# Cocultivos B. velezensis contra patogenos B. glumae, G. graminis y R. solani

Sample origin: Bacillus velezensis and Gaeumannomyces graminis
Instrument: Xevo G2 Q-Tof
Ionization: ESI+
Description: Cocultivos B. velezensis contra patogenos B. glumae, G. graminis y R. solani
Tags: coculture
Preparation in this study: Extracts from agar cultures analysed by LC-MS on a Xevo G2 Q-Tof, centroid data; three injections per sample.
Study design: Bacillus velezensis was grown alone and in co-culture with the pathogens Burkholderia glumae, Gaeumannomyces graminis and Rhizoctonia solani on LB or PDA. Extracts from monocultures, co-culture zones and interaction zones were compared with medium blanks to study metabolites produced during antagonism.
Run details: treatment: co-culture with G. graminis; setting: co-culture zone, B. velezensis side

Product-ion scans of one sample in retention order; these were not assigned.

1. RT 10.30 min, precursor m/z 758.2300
(147.0688, 30.5)
(149.0489, 21.4)
(207.0367, 16.5)
(221.0891, 27.8)
(267.0045, 12.6)
(281.0569, 100.0)
(282.0569, 19.3)
(326.9723, 19.0)
(341.0245, 42.6)
(355.0728, 8.7)

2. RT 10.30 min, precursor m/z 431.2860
(91.0573, 2.9)
(229.1262, 2.2)
(287.1670, 44.8)
(288.1690, 6.2)
(431.2835, 100.0)

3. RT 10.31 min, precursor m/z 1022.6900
(86.0995, 48.8)
(199.1845, 60.3)
(227.1796, 73.8)
(328.1934, 43.9)
(338.2384, 100.0)
(342.2050, 43.1)
(356.2482, 87.2)
(441.2761, 66.9)
(451.3246, 46.5)
(469.3356, 54.8)

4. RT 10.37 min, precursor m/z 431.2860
(91.0569, 3.2)
(149.0270, 3.4)
(229.1270, 2.0)
(287.1673, 42.1)
(288.1693, 5.2)
(431.2841, 100.0)

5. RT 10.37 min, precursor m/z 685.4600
(86.0999, 45.4)
(183.1207, 20.3)
(185.1687, 22.5)
(199.1851, 100.0)
(200.1902, 22.9)
(201.1273, 53.1)
(227.1788, 67.3)
(228.1876, 17.1)
(229.1226, 20.9)
(295.2532, 15.6)

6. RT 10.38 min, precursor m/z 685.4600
(86.0996, 57.4)
(185.1703, 23.0)
(199.1863, 100.0)
(201.1277, 54.0)
(227.1799, 62.8)
(229.1257, 22.1)
(245.1939, 13.6)
(328.1863, 20.9)
(394.3064, 19.2)
(396.2611, 14.1)

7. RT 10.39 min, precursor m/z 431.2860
(149.0267, 19.3)
(229.1245, 2.3)
(252.0685, 3.3)
(266.0845, 4.6)
(286.0307, 2.7)
(287.1666, 43.2)
(288.1727, 5.0)
(300.0471, 3.0)
(302.0619, 5.3)
(431.2836, 100.0)

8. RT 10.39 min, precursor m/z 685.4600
(86.1006, 61.7)
(185.1680, 37.6)
(199.1865, 100.0)
(201.1269, 83.6)
(215.1058, 13.9)
(227.1788, 58.6)
(228.1801, 14.9)
(229.1205, 22.8)
(328.1904, 31.3)
(441.2760, 13.5)

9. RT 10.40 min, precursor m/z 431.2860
(149.0270, 45.2)
(252.0677, 5.9)
(266.0880, 13.1)
(274.0702, 6.7)
(286.0323, 8.4)
(287.1694, 39.7)
(288.1690, 5.2)
(300.0484, 8.0)
(302.0583, 9.3)
(431.2853, 100.0)

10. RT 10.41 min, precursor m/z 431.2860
(149.0275, 64.7)
(252.0739, 7.5)
(266.0876, 11.0)
(274.0692, 7.4)
(286.0331, 8.7)
(287.1672, 43.6)
(288.1708, 7.1)
(301.0561, 7.3)
(302.0606, 14.5)
(431.2829, 100.0)

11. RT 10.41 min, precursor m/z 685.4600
(86.1001, 59.5)
(199.1852, 100.0)
(200.1890, 18.5)
(201.1277, 40.5)
(202.1387, 16.1)
(215.1130, 25.2)
(227.1811, 44.8)
(229.1290, 18.1)
(296.1986, 23.6)
(328.1955, 28.6)

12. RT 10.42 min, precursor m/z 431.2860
(149.0272, 52.8)
(252.0673, 9.4)
(266.0868, 16.9)
(274.0692, 14.9)
(286.0319, 9.5)
(287.1678, 35.1)
(300.0456, 8.3)
(301.0587, 5.8)
(302.0544, 13.9)
(431.2842, 100.0)

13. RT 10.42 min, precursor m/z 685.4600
(86.1001, 57.6)
(187.1148, 11.5)
(199.1852, 100.0)
(200.1878, 9.9)
(201.1277, 32.1)
(227.1800, 68.0)
(229.1223, 14.9)
(282.1871, 9.1)
(296.1989, 15.4)
(328.2086, 10.4)

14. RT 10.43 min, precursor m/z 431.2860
(149.0270, 62.4)
(238.0868, 8.7)
(252.0722, 7.7)
(266.0870, 13.9)
(274.0691, 10.9)
(286.0333, 13.1)
(287.1683, 38.1)
(300.0475, 9.0)
(302.0615, 14.6)
(431.2847, 100.0)

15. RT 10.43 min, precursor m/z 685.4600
(72.0830, 14.6)
(86.1013, 31.6)
(183.1090, 18.8)
(199.1850, 100.0)
(201.1272, 59.4)
(213.1584, 10.8)
(227.1809, 33.3)
(229.1193, 19.0)
(328.1945, 18.7)
(342.2018, 12.7)

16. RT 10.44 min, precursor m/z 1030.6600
(391.2743, 2.0)
(463.2587, 2.5)
(594.3577, 3.7)
(693.4260, 7.3)
(728.5004, 3.7)
(800.4868, 6.8)
(818.4958, 2.5)
(931.5807, 6.3)
(932.5894, 2.8)
(1030.6531, 100.0)

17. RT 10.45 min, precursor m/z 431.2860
(149.0257, 48.5)
(198.0358, 8.5)
(266.0892, 11.8)
(267.0854, 8.9)
(274.0702, 12.3)
(287.1670, 36.7)
(300.0552, 7.0)
(302.0615, 12.4)
(303.0663, 6.5)
(431.2841, 100.0)

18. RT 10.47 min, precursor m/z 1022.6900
(86.0993, 42.7)
(199.1845, 59.1)
(201.1272, 37.8)
(227.1797, 79.1)
(328.1917, 50.0)
(338.2369, 100.0)
(356.2494, 78.6)
(441.2771, 65.1)
(451.3237, 41.4)
(469.3330, 68.4)

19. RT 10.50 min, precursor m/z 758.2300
(147.0691, 31.9)
(149.0495, 19.3)
(207.0373, 15.7)
(221.0890, 22.8)
(267.0048, 8.8)
(281.0565, 100.0)
(282.0583, 19.3)
(326.9721, 17.1)
(341.0242, 45.2)
(342.0233, 11.2)

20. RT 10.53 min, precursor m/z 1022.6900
(86.0996, 41.8)
(199.1852, 67.2)
(227.1796, 91.5)
(328.1916, 61.3)
(338.2382, 100.0)
(342.2083, 54.2)
(356.2498, 78.9)
(441.2788, 78.6)
(451.3249, 42.0)
(469.3349, 58.3)

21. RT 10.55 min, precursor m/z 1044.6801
(463.2625, 2.0)
(594.3571, 1.7)
(707.4424, 5.7)
(708.4526, 1.3)
(728.4974, 2.7)
(800.4830, 4.7)
(801.4930, 1.8)
(818.5008, 1.8)
(931.5776, 5.5)
(1044.6694, 100.0)

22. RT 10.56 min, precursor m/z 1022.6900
(86.0997, 68.8)
(199.1843, 67.6)
(227.1811, 97.8)
(328.1916, 63.6)
(338.2374, 97.6)
(342.2060, 48.8)
(356.2476, 100.0)
(441.2777, 75.8)
(469.3338, 73.2)
(685.4553, 61.2)

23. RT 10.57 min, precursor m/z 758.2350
(147.0699, 30.7)
(149.0488, 19.3)
(207.0375, 13.5)
(221.0897, 24.2)
(267.0052, 10.6)
(281.0564, 100.0)
(282.0570, 18.0)
(326.9716, 21.6)
(341.0237, 46.9)
(342.0261, 11.4)

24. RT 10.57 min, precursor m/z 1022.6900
(86.0993, 80.2)
(199.1836, 72.5)
(227.1802, 97.9)
(245.1905, 53.4)
(328.1933, 80.5)
(338.2386, 82.7)
(342.2068, 51.8)
(356.2493, 100.0)
(441.2757, 90.6)
(469.3321, 72.7)

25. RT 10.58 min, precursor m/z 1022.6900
(86.0985, 46.5)
(199.1846, 66.6)
(227.1793, 100.0)
(328.1918, 64.5)
(338.2380, 68.1)
(342.2090, 39.3)
(356.2446, 82.5)
(441.2778, 74.4)
(451.3203, 45.9)
(469.3327, 69.4)

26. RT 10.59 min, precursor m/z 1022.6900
(86.1001, 54.1)
(199.1847, 66.8)
(201.1275, 49.9)
(227.1804, 100.0)
(328.1933, 85.0)
(338.2354, 67.8)
(356.2475, 72.9)
(441.2768, 73.1)
(469.3351, 61.3)
(685.4570, 54.2)

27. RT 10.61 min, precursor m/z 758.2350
(147.0693, 29.6)
(149.0486, 20.9)
(207.0379, 11.2)
(221.0885, 24.3)
(267.0030, 11.4)
(281.0568, 100.0)
(282.0580, 17.9)
(283.0546, 8.7)
(326.9723, 17.7)
(341.0235, 50.3)

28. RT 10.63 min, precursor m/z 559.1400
(95.0887, 0.7)
(201.1178, 0.8)
(355.2238, 2.5)
(377.2362, 0.8)
(443.3339, 0.8)
(481.8837, 0.6)
(487.3901, 1.1)
(499.3765, 0.6)
(519.2634, 0.7)
(559.1406, 100.0)

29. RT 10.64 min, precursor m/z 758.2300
(147.0695, 29.5)
(149.0487, 19.1)
(207.0363, 13.8)
(221.0894, 27.6)
(267.0042, 8.8)
(281.0564, 100.0)
(282.0583, 17.8)
(326.9720, 22.5)
(341.0241, 51.3)
(355.0757, 8.0)

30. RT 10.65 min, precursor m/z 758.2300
(147.0689, 28.6)
(149.0494, 16.8)
(207.0368, 13.4)
(221.0892, 24.6)
(267.0044, 8.9)
(281.0565, 100.0)
(282.0555, 17.8)
(326.9725, 21.5)
(341.0245, 45.4)
(342.0254, 7.4)

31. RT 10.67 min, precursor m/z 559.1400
(559.1424, 100.0)

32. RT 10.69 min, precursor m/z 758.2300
(147.0694, 32.8)
(149.0492, 17.9)
(207.0376, 13.2)
(221.0895, 26.4)
(267.0053, 7.8)
(281.0569, 100.0)
(282.0581, 17.6)
(326.9711, 18.6)
(341.0235, 44.8)
(342.0264, 8.9)

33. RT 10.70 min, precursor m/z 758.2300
(147.0695, 28.4)
(149.0486, 13.0)
(207.0359, 10.9)
(221.0888, 23.1)
(267.0043, 9.9)
(281.0562, 100.0)
(282.0573, 16.2)
(326.9737, 23.9)
(341.0236, 46.6)
(342.0242, 10.0)

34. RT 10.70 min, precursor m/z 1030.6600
(594.3548, 2.0)
(693.4223, 5.2)
(694.4384, 1.6)
(728.5029, 2.9)
(800.4848, 5.6)
(801.4896, 2.5)
(818.4936, 1.8)
(931.5864, 5.2)
(932.5743, 2.3)
(1030.6553, 100.0)

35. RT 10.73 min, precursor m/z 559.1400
(89.0633, 4.5)
(133.0090, 8.0)
(221.0801, 5.0)
(224.0526, 5.2)
(306.2831, 7.4)
(333.1943, 10.5)
(355.0893, 4.2)
(479.1729, 4.6)
(501.3836, 5.2)
(559.1385, 100.0)

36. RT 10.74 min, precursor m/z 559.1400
(85.1025, 5.6)
(107.0858, 9.3)
(152.0175, 5.9)
(192.0961, 5.5)
(234.2214, 5.6)
(252.1547, 5.8)
(285.2746, 14.4)
(471.3625, 10.4)
(472.3669, 5.6)
(559.1415, 100.0)

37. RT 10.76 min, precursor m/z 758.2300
(147.0695, 27.2)
(149.0490, 18.2)
(207.0366, 12.9)
(221.0898, 25.0)
(267.0047, 11.5)
(281.0569, 100.0)
(282.0573, 16.7)
(326.9713, 19.4)
(341.0246, 46.2)
(342.0255, 9.4)

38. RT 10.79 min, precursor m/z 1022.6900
(86.0995, 47.9)
(185.1689, 48.9)
(201.1281, 54.9)
(213.1638, 71.7)
(229.1239, 51.2)
(328.1928, 100.0)
(352.2534, 68.3)
(370.2621, 66.6)
(451.3259, 54.4)
(469.3335, 63.5)

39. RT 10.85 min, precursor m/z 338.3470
(69.0727, 59.5)
(79.0578, 50.1)
(81.0737, 70.8)
(83.0885, 76.3)
(93.0729, 62.5)
(95.0887, 61.7)
(97.0671, 58.1)
(97.1045, 100.0)
(107.0889, 66.8)
(121.1050, 43.0)

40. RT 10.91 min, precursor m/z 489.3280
(287.1671, 11.9)
(303.1618, 2.7)
(345.2104, 50.4)
(346.2142, 8.1)
(489.3266, 100.0)

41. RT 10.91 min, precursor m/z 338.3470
(69.0728, 56.7)
(79.0588, 38.3)
(81.0739, 100.0)
(83.0879, 87.1)
(93.0734, 73.8)
(95.0896, 67.8)
(97.0684, 43.2)
(97.1028, 80.0)
(107.0878, 39.9)
(121.1051, 43.7)

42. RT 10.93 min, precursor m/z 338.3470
(69.0729, 52.9)
(79.0572, 54.5)
(81.0727, 71.8)
(83.0883, 100.0)
(93.0728, 88.7)
(95.0888, 60.7)
(97.0668, 38.6)
(97.1037, 79.7)
(107.0888, 55.4)
(109.1055, 40.6)

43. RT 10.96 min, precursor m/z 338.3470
(69.0739, 53.0)
(79.0572, 31.8)
(81.0718, 100.0)
(83.0885, 76.1)
(93.0736, 67.8)
(95.0884, 64.1)
(97.0688, 37.4)
(97.1048, 59.3)
(107.0890, 45.1)
(121.1044, 32.8)

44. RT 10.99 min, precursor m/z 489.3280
(287.1669, 14.1)
(303.1599, 3.8)
(345.2083, 57.6)
(346.2142, 8.4)
(489.3259, 100.0)

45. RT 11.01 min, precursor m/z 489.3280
(287.1671, 15.0)
(303.1620, 2.9)
(345.2099, 56.2)
(346.2121, 9.4)
(489.3262, 100.0)

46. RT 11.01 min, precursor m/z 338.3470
(69.0718, 46.7)
(81.0732, 36.5)
(83.0878, 100.0)
(93.0728, 60.6)
(95.0887, 74.2)
(97.1048, 77.1)
(107.0890, 56.4)
(109.1038, 44.7)
(121.1032, 45.3)
(135.1187, 54.9)

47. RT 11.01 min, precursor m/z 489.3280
(287.1671, 11.1)
(345.2100, 53.2)
(346.2113, 9.6)
(489.3261, 100.0)

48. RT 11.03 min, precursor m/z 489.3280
(287.1673, 14.8)
(303.1652, 2.5)
(345.2104, 50.0)
(346.2133, 8.9)
(489.3269, 100.0)

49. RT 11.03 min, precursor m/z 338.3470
(77.0412, 57.5)
(79.0565, 51.4)
(81.0728, 71.8)
(83.0888, 100.0)
(93.0722, 94.9)
(95.0884, 97.5)
(97.0690, 82.0)
(97.1044, 93.9)
(107.0877, 52.8)
(121.1056, 93.8)

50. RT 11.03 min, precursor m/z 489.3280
(287.1675, 12.1)
(303.1655, 2.7)
(345.2103, 42.8)
(346.2140, 6.1)
(489.3269, 100.0)

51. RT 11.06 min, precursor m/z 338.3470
(81.0729, 76.7)
(83.0878, 95.9)
(93.0735, 100.0)
(95.0897, 78.5)
(97.0666, 55.6)
(97.1032, 65.4)
(107.0871, 67.4)
(207.0368, 54.2)
(248.9907, 91.1)
(265.0261, 54.1)

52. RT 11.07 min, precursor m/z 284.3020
(69.0729, 6.2)
(71.0538, 7.5)
(81.0716, 9.3)
(86.0751, 10.6)
(88.0772, 100.0)
(102.0945, 37.5)
(106.0888, 21.5)
(109.0785, 6.2)
(149.0850, 13.3)
(284.2995, 43.8)

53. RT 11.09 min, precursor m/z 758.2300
(147.0691, 31.9)
(149.0488, 18.9)
(207.0376, 12.8)
(221.0891, 26.5)
(267.0060, 11.4)
(281.0563, 100.0)
(282.0578, 17.5)
(326.9723, 21.1)
(341.0235, 49.6)
(415.0430, 10.3)

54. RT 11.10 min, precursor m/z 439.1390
(59.9940, 9.7)
(98.0991, 11.7)
(116.0557, 100.0)
(140.1474, 23.9)
(164.0353, 5.3)
(172.1192, 35.8)
(204.0923, 27.6)
(205.0879, 4.8)
(224.9768, 7.2)
(234.0374, 7.8)

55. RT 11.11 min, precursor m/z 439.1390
(59.9950, 7.9)
(116.0563, 100.0)
(140.1465, 26.1)
(162.0399, 7.5)
(172.1196, 37.8)
(173.1222, 9.5)
(204.0927, 26.2)
(266.0095, 6.9)
(267.0224, 6.9)
(285.0310, 6.6)

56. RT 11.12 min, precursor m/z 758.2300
(147.0693, 33.3)
(149.0489, 20.6)
(207.0363, 15.0)
(221.0884, 30.3)
(267.0042, 12.8)
(281.0564, 100.0)
(282.0573, 17.6)
(326.9726, 22.3)
(341.0238, 49.9)
(342.0245, 11.6)

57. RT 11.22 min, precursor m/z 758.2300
(147.0694, 32.1)
(149.0489, 21.0)
(207.0376, 14.0)
(221.0896, 28.2)
(267.0051, 9.8)
(281.0569, 100.0)
(282.0575, 18.6)
(326.9716, 22.6)
(341.0242, 49.3)
(342.0247, 10.9)

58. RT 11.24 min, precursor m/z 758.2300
(147.0692, 33.2)
(149.0488, 21.1)
(207.0369, 13.9)
(221.0891, 27.9)
(267.0051, 9.8)
(281.0565, 100.0)
(282.0560, 20.5)
(326.9724, 22.0)
(341.0234, 50.6)
(342.0229, 11.7)

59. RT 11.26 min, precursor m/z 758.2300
(147.0692, 31.8)
(149.0493, 20.2)
(207.0368, 14.8)
(221.0893, 28.4)
(267.0037, 11.1)
(281.0568, 100.0)
(282.0572, 19.5)
(326.9717, 22.6)
(341.0239, 49.9)
(342.0231, 10.3)

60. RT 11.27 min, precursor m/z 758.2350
(147.0692, 33.7)
(149.0492, 22.5)
(207.0372, 15.4)
(221.0894, 26.8)
(267.0040, 9.6)
(281.0563, 100.0)
(282.0578, 19.6)
(326.9719, 23.7)
(341.0240, 47.4)
(342.0237, 11.8)

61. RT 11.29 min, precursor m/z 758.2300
(147.0691, 32.0)
(149.0489, 20.7)
(207.0364, 13.4)
(221.0891, 30.6)
(267.0041, 11.0)
(281.0564, 100.0)
(282.0573, 20.2)
(326.9714, 25.1)
(341.0239, 48.1)
(342.0235, 12.1)

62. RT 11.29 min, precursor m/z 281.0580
(91.0505, 10.8)
(121.0644, 10.0)
(178.9735, 13.6)
(227.1577, 11.2)
(248.9960, 23.3)
(250.9722, 16.2)
(251.1099, 100.0)
(252.9480, 10.4)
(265.0239, 11.2)
(266.1405, 16.4)

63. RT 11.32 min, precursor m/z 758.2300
(147.0690, 32.7)
(149.0486, 20.6)
(207.0367, 15.6)
(221.0888, 29.8)
(267.0056, 10.9)
(281.0562, 100.0)
(282.0565, 19.7)
(326.9717, 21.7)
(341.0239, 46.3)
(342.0251, 11.9)

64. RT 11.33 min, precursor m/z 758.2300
(147.0692, 32.9)
(149.0485, 21.7)
(207.0362, 14.7)
(221.0891, 28.8)
(267.0041, 11.8)
(281.0566, 100.0)
(282.0567, 20.3)
(326.9715, 24.9)
(341.0236, 48.9)
(342.0240, 10.5)

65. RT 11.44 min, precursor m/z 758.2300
(147.0694, 33.8)
(149.0489, 22.2)
(207.0361, 15.2)
(221.0893, 30.7)
(267.0050, 11.5)
(281.0567, 100.0)
(282.0573, 21.5)
(326.9727, 25.3)
(341.0244, 52.0)
(342.0244, 10.9)

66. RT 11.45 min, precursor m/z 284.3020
(71.0892, 1.1)
(72.0471, 8.1)
(95.0864, 1.3)
(100.0792, 4.1)
(102.0947, 5.4)
(114.0935, 1.0)
(116.1104, 13.0)
(130.1259, 5.4)
(144.1413, 1.3)
(284.3003, 100.0)

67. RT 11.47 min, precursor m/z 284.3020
(71.0887, 1.1)
(72.0470, 5.8)
(95.0894, 1.1)
(100.0790, 4.3)
(102.0945, 6.7)
(116.1106, 11.7)
(117.1149, 1.1)
(130.1275, 4.8)
(144.1420, 1.6)
(284.3010, 100.0)

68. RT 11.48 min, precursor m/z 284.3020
(72.0471, 6.4)
(87.0687, 1.0)
(100.0784, 3.8)
(102.0940, 7.0)
(106.0906, 0.9)
(114.0934, 1.8)
(116.1103, 11.9)
(130.1262, 3.8)
(144.1438, 1.0)
(284.3004, 100.0)

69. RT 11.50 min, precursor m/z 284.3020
(72.0464, 5.1)
(88.0785, 1.0)
(100.0782, 2.7)
(102.0958, 5.1)
(106.0944, 1.0)
(116.1099, 10.9)
(117.1141, 1.2)
(128.1107, 1.2)
(130.1254, 3.1)
(284.3005, 100.0)

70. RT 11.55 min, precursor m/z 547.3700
(345.2101, 15.1)
(346.2154, 2.5)
(361.2059, 4.2)
(403.2525, 47.0)
(404.2562, 8.5)
(547.3690, 100.0)

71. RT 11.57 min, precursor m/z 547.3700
(345.2097, 13.3)
(346.2126, 2.2)
(361.2074, 3.2)
(403.2523, 43.4)
(404.2548, 7.3)
(547.3696, 100.0)

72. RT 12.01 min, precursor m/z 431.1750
(116.0560, 100.0)
(117.0579, 5.9)
(141.9813, 7.1)
(172.1189, 24.8)
(266.9768, 5.4)
(292.9849, 5.5)
(350.0860, 6.4)
(374.0872, 4.5)
(376.0646, 8.5)
(392.0980, 44.6)

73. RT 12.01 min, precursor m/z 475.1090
(116.0562, 97.2)
(117.0588, 18.8)
(118.0522, 18.5)
(128.1479, 4.5)
(172.1200, 100.0)
(173.1224, 37.2)
(174.1159, 27.7)

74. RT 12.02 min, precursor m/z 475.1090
(116.0556, 93.5)
(117.0582, 17.6)
(118.0514, 21.1)
(128.1484, 6.4)
(172.1196, 100.0)
(173.1224, 40.6)
(174.1157, 26.0)

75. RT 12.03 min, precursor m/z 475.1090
(57.0729, 4.4)
(59.9915, 4.7)
(116.0558, 100.0)
(117.0582, 17.3)
(118.0518, 20.1)
(128.1479, 4.6)
(172.1189, 95.2)
(173.1223, 36.9)
(174.1161, 25.4)

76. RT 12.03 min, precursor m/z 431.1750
(116.0563, 100.0)
(172.1202, 21.0)
(227.0804, 5.6)
(350.0825, 6.0)
(374.0840, 6.8)
(376.0636, 6.5)
(392.0972, 40.4)

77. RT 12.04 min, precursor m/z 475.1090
(116.0561, 79.8)
(117.0571, 18.0)
(118.0527, 18.4)
(128.1464, 5.5)
(172.1195, 100.0)
(173.1222, 33.0)
(174.1171, 24.7)

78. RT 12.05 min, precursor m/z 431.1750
(59.9931, 8.4)
(116.0558, 100.0)
(141.9809, 11.8)
(172.1189, 26.0)
(266.9817, 8.0)
(326.9753, 8.4)
(350.0901, 8.1)
(374.0870, 11.5)
(376.0776, 8.8)
(392.0967, 74.6)

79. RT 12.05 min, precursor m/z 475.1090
(116.0560, 91.2)
(117.0592, 20.8)
(118.0517, 19.4)
(128.1469, 5.4)
(172.1193, 100.0)
(173.1222, 32.0)
(174.1158, 26.2)
(175.1190, 4.7)

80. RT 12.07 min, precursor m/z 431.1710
(73.0476, 11.6)
(141.9844, 11.7)
(266.9758, 11.4)
(292.9816, 13.8)
(326.9688, 16.1)
(327.9704, 8.0)
(350.0863, 14.1)
(374.0854, 16.9)
(376.0634, 16.4)
(392.0977, 100.0)

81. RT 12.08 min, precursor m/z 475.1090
(116.0553, 81.8)
(117.0585, 15.8)
(118.0519, 14.0)
(128.1461, 4.1)
(172.1190, 100.0)
(173.1215, 28.8)
(174.1156, 23.9)

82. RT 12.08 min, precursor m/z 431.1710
(116.0574, 7.3)
(141.9817, 14.8)
(224.9699, 8.4)
(266.9764, 10.2)
(292.9759, 8.2)
(326.9700, 14.0)
(350.0841, 14.0)
(374.0921, 9.8)
(376.0653, 9.7)
(392.0989, 100.0)

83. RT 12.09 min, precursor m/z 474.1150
(116.0562, 86.7)
(117.0577, 6.5)
(118.0520, 7.5)
(128.1460, 5.0)
(172.1194, 100.0)
(173.1220, 14.1)
(174.1171, 11.9)

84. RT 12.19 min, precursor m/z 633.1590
(633.1595, 100.0)
(633.2295, 0.8)

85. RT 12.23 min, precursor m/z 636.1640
(164.9948, 1.2)
(636.1588, 100.0)

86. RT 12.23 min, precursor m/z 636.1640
(635.1594, 100.0)
(635.2383, 0.5)
(635.3057, 0.7)
(636.1586, 55.5)

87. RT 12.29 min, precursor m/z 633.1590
(95.0916, 1.9)
(109.1050, 1.2)
(185.0774, 1.4)
(250.0990, 1.3)
(271.1537, 1.5)
(271.9851, 1.3)
(454.0723, 1.6)
(461.2881, 1.5)
(615.1663, 1.1)
(633.1582, 100.0)

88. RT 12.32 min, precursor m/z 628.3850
(134.0634, 21.8)
(136.0427, 52.9)
(404.1302, 100.0)
(405.1339, 19.3)
(516.2570, 59.4)
(517.2606, 14.8)
(628.3830, 48.8)

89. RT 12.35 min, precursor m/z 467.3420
(116.0546, 1.1)
(172.1188, 1.7)
(323.2253, 18.6)
(324.2283, 4.1)
(467.3420, 100.0)

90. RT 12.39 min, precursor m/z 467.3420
(172.1185, 0.8)
(323.2257, 19.8)
(324.2270, 2.6)
(467.3416, 100.0)

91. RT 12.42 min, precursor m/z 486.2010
(116.0563, 21.1)
(172.1202, 35.6)
(173.1237, 6.1)
(203.1458, 41.2)
(204.1502, 4.5)
(219.1792, 100.0)
(220.1813, 17.3)

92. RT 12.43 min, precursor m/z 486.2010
(116.0552, 24.1)
(133.1052, 5.7)
(172.1204, 38.5)
(173.1205, 5.1)
(203.1481, 37.1)
(219.1793, 100.0)
(220.1848, 10.0)

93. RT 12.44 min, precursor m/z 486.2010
(116.0565, 24.3)
(172.1199, 32.7)
(203.1482, 32.2)
(219.1788, 100.0)
(220.1844, 9.7)

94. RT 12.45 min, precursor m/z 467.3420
(149.0260, 1.5)
(172.1200, 1.6)
(249.1357, 0.9)
(323.2245, 16.8)
(324.2289, 3.4)
(325.2199, 0.7)
(408.0878, 0.7)
(467.3414, 100.0)

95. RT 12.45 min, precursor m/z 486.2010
(116.0558, 28.2)
(172.1200, 39.8)
(173.1250, 5.2)
(203.1468, 31.1)
(204.1489, 4.1)
(219.1797, 100.0)
(220.1839, 12.9)

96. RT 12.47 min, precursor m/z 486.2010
(116.0566, 47.5)
(172.1174, 52.6)
(173.1186, 15.3)
(203.1458, 38.5)
(219.1799, 100.0)
(220.1805, 5.1)
(265.0662, 5.7)

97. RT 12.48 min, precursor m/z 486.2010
(116.0570, 52.6)
(128.1477, 6.5)
(136.0629, 15.7)
(161.1377, 6.3)
(172.1191, 68.3)
(173.1245, 9.6)
(186.1321, 6.7)
(203.1492, 26.9)
(219.1787, 100.0)
(220.1811, 17.5)

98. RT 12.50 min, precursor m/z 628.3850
(134.0639, 28.0)
(136.0428, 53.5)
(248.1694, 4.2)
(404.1306, 100.0)
(405.1332, 18.8)
(516.2562, 61.2)
(517.2595, 17.2)
(628.3846, 48.7)

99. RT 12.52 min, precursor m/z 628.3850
(134.0634, 28.6)
(136.0427, 58.2)
(248.1687, 4.8)
(404.1304, 100.0)
(405.1334, 21.1)
(516.2573, 58.8)
(517.2607, 18.1)
(628.3821, 48.8)

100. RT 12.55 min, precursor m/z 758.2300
(147.0692, 36.4)
(149.0489, 20.0)
(207.0370, 15.2)
(221.0893, 30.0)
(267.0048, 11.2)
(281.0565, 100.0)
(282.0571, 19.7)
(326.9723, 23.9)
(341.0237, 50.2)
(342.0247, 12.2)
